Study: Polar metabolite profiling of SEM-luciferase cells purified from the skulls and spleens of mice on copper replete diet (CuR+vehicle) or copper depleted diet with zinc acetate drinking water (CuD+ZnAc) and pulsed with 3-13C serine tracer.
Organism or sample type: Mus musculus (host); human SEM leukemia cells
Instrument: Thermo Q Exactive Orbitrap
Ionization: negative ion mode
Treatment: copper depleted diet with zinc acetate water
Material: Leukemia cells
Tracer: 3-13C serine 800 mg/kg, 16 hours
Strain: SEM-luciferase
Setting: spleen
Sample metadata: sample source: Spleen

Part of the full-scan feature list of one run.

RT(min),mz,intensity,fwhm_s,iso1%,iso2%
10.84,142.051,2.4e5,70,-,-
10.84,437.020,1.7e5,20,-,-
10.84,291.009,1.6e5,7,-,-
10.86,207.030,2.4e5,67,-,-
10.86,246.034,2.4e5,8,-,-
10.86,100.004,2.0e5,79,-,-
10.86,521.060,1.5e5,9,-,-
10.88,135.025,3.4e5,19,-,-
10.88,425.081,2.1e5,5,-,-
10.88,237.026,2.0e5,10,-,-
10.88,291.037,1.9e5,21,-,-
10.88,194.047,1.8e5,66,-,-
10.88,229.036,1.8e5,66,-,-
10.88,168.031,1.7e5,59,-,-
10.88,347.042,1.6e5,24,-,-
10.88,288.976,1.5e5,7,-,-
10.90,742.073,3.9e5,13,-,-
10.90,206.031,3.6e5,22,-,-
10.90,275.089,3.3e5,12,-,-
10.90,291.017,3.2e5,14,-,-
10.90,539.071,2.5e5,20,-,-
10.90,263.022,2.4e5,15,-,-
10.90,189.041,2.2e5,28,-,-
10.90,130.999,2.0e5,42,-,-
10.90,130.015,1.9e5,23,-,-
10.90,299.881,1.6e5,16,-,-
10.90,269.132,1.4e5,10,-,-
10.90,247.036,1.4e5,15,-,-
10.90,82.961,1.2e5,12,-,-
10.90,108.046,1.2e5,8,-,-
10.90,206.164,1.1e5,7,-,-
10.92,245.031,1.6e6,15,-,-
10.92,334.011,7.5e5,13,-,-
10.92,288.918,7.2e5,104,-,-
10.92,302.021,3.4e5,13,-,-
10.92,429.089,1.9e5,7,-,-
10.92,179.036,1.5e5,9,-,-
10.92,223.025,1.2e5,10,-,-
10.94,303.017,1.3e6,12,14,-
10.94,246.991,3.8e5,9,-,-
10.94,558.114,1.4e5,15,-,-
10.94,112.999,1.1e5,12,-,-
10.94,91.030,1.1e5,7,-,-
10.96,319.012,8.7e5,14,-,-
10.96,295.032,7.7e5,16,-,-
10.96,203.057,1.9e5,39,-,-
10.96,183.007,1.4e5,8,-,-
10.96,137.998,1.3e5,13,-,-
10.96,186.041,1.2e5,10,-,-
10.98,197.997,1.0e6,8,-,-
10.98,275.042,9.1e5,28,-,-
10.98,149.010,7.6e5,14,-,-
10.98,408.061,5.5e5,43,-,-
10.98,337.023,5.2e5,10,-,-
10.98,235.046,3.8e5,23,-,-
10.98,318.016,2.2e5,13,-,-
10.98,177.020,1.8e5,42,-,-
10.98,293.016,1.5e5,9,-,-
10.98,297.244,1.4e5,13,-,-
10.98,140.981,1.4e5,7,-,-
10.98,232.925,1.2e5,16,-,-
11.00,175.021,5.8e5,12,-,-
11.00,303.084,5.1e5,14,-,-
11.00,578.961,3.5e5,23,-,-
11.00,333.020,2.6e5,70,-,-
11.00,232.010,2.5e5,36,-,-
11.00,309.507,2.5e5,12,-,-
11.00,206.968,2.2e5,15,-,-
11.00,295.068,2.1e5,27,-,-
11.00,277.145,2.0e5,13,-,-
11.00,189.005,1.7e5,35,-,-
11.00,580.959,1.5e5,7,-,-
11.00,425.095,1.2e5,10,-,-
11.02,184.986,3.0e6,19,-,-
11.02,78.959,1.1e6,16,-,-
11.02,153.991,7.4e5,52,-,-
11.02,175.017,4.2e5,7,-,-
11.02,213.041,3.6e5,17,-,-
11.02,155.035,1.4e5,7,-,-
11.02,154.981,1.1e5,5,-,-
11.04,285.026,1.1e6,15,-,-
11.04,265.057,6.6e5,15,-,-
11.04,343.032,6.1e5,15,-,-
11.04,523.076,3.7e5,27,-,-
11.04,313.021,3.4e5,14,-,-
11.04,231.051,2.9e5,13,-,-
11.04,394.993,1.9e5,35,-,-
11.04,285.074,1.5e5,10,-,-
11.04,409.064,1.3e5,9,-,-
11.04,278.999,1.2e5,10,-,-
11.06,133.015,2.1e6,47,-,-
11.06,426.071,1.1e6,27,-,-
11.06,541.086,5.0e5,24,-,-
11.06,322.045,3.9e5,14,-,-
11.06,198.064,3.2e5,33,-,-
11.06,425.074,2.9e5,20,-,-
11.06,249.062,2.1e5,19,-,-
11.06,211.025,1.9e5,33,-,-
11.06,423.994,1.8e5,13,-,-
11.06,191.057,1.1e5,8,-,-
11.08,327.181,2.1e5,46,-,-
11.08,112.041,1.9e5,40,-,-
11.08,241.036,1.9e5,28,-,-
11.08,167.035,1.8e5,23,-,-
11.08,197.966,1.6e5,33,-,-
11.08,423.080,1.5e5,10,-,-
11.08,243.052,1.3e5,14,-,-
11.08,152.981,1.2e5,13,-,-
11.10,367.053,2.0e6,31,-,-
11.10,365.037,7.6e5,16,-,-
11.10,477.071,4.2e5,16,-,-
11.10,385.064,3.7e5,13,-,-
11.10,375.039,3.3e5,28,-,-
11.10,201.005,2.4e5,19,-,-
11.10,351.058,2.2e5,17,-,-
11.10,226.997,2.1e5,15,-,-
11.10,160.026,1.8e5,38,-,-
11.10,513.091,1.7e5,34,-,-
11.10,95.014,1.7e5,14,-,-
11.10,269.132,1.6e5,12,-,-
11.10,148.994,1.4e5,16,-,-
11.10,170.119,1.3e5,9,-,-
11.10,127.999,1.1e5,13,-,-
11.10,186.991,1.1e5,13,-,-
11.12,380.017,6.2e5,16,-,-
11.12,153.992,5.4e5,21,-,-
11.12,257.031,2.8e5,17,-,-
11.12,175.062,1.8e5,52,-,-
11.12,183.030,1.5e5,31,-,-
11.12,130.051,1.5e5,7,-,-
11.12,139.040,1.4e5,13,-,-
11.12,182.994,1.0e5,14,-,-
11.14,571.000,2.5e5,9,-,-
11.14,159.067,2.4e5,46,-,-
11.14,505.065,2.3e5,34,-,-
11.14,461.905,2.2e5,35,-,-
11.14,157.087,1.9e5,20,-,-
11.14,154.049,1.7e5,56,-,-
11.14,331.032,1.5e5,28,-,-
11.14,219.052,1.4e5,10,-,-
11.14,101.061,1.4e5,19,-,-
11.14,144.976,1.4e5,8,-,-
11.14,217.018,1.3e5,9,-,-
11.14,197.915,1.3e5,10,-,-
11.14,197.010,1.2e5,14,-,-
11.14,223.025,1.2e5,15,-,-
11.14,134.018,1.2e5,15,-,-
11.16,193.036,6.1e5,17,-,-
11.16,154.004,5.3e5,29,-,-
11.16,270.993,3.6e5,23,-,-
11.16,181.026,2.0e5,42,-,-
11.16,399.059,1.7e5,33,-,-
11.16,82.030,1.3e5,14,-,-
11.16,139.990,1.3e5,8,-,-
11.16,289.019,1.2e5,10,-,-
11.17,305.052,8.6e5,17,-,-
11.17,205.036,5.3e5,10,-,-
11.17,187.062,2.2e5,50,-,-
11.17,427.074,1.9e5,29,-,-
11.17,171.067,1.8e5,16,-,-
11.17,106.993,1.4e5,6,-,-
11.17,233.155,1.4e5,13,-,-
11.17,395.084,1.3e5,10,-,-
11.17,153.985,1.2e5,9,-,-
11.19,289.068,1.8e5,6,-,-
11.19,108.046,1.6e5,28,-,-
11.19,200.003,1.5e5,14,-,-
11.19,317.052,1.1e5,12,-,-
11.21,197.996,1.1e6,23,-,-
11.21,312.009,9.4e5,20,-,-
11.21,279.036,9.1e5,14,-,-
11.21,390.983,7.7e5,12,-,-
11.21,365.074,1.6e5,13,-,-
11.21,426.042,1.6e5,9,-,-
11.21,341.110,1.4e5,22,-,-
11.23,409.100,1.1e6,28,21,-
11.23,393.050,8.3e5,15,22,-
11.23,337.042,2.7e5,69,-,-
11.23,441.070,1.4e5,8,-,-
11.23,123.057,1.3e5,10,-,-
11.23,170.046,1.3e5,16,-,-
11.23,199.062,1.3e5,12,-,-
11.23,227.021,1.2e5,13,-,-
11.23,165.032,1.1e5,17,-,-
11.25,100.988,5.2e5,12,-,-
11.25,283.068,2.8e5,15,-,-
11.25,426.058,2.7e5,12,-,-
11.25,115.077,2.4e5,98,-,-
11.25,485.060,2.3e5,12,-,-
11.25,236.024,2.1e5,10,-,-
11.25,291.009,1.2e5,16,-,-
11.27,140.981,3.1e5,9,-,-
11.27,175.034,3.0e5,22,-,-
11.27,214.000,1.8e5,54,-,-
11.27,202.036,1.7e5,37,-,-
11.27,167.005,1.2e5,16,-,-
11.29,427.055,1.2e6,10,19,-
11.29,304.997,6.7e5,13,-,-
11.29,235.027,2.5e5,15,-,-
11.29,266.024,2.5e5,28,-,-
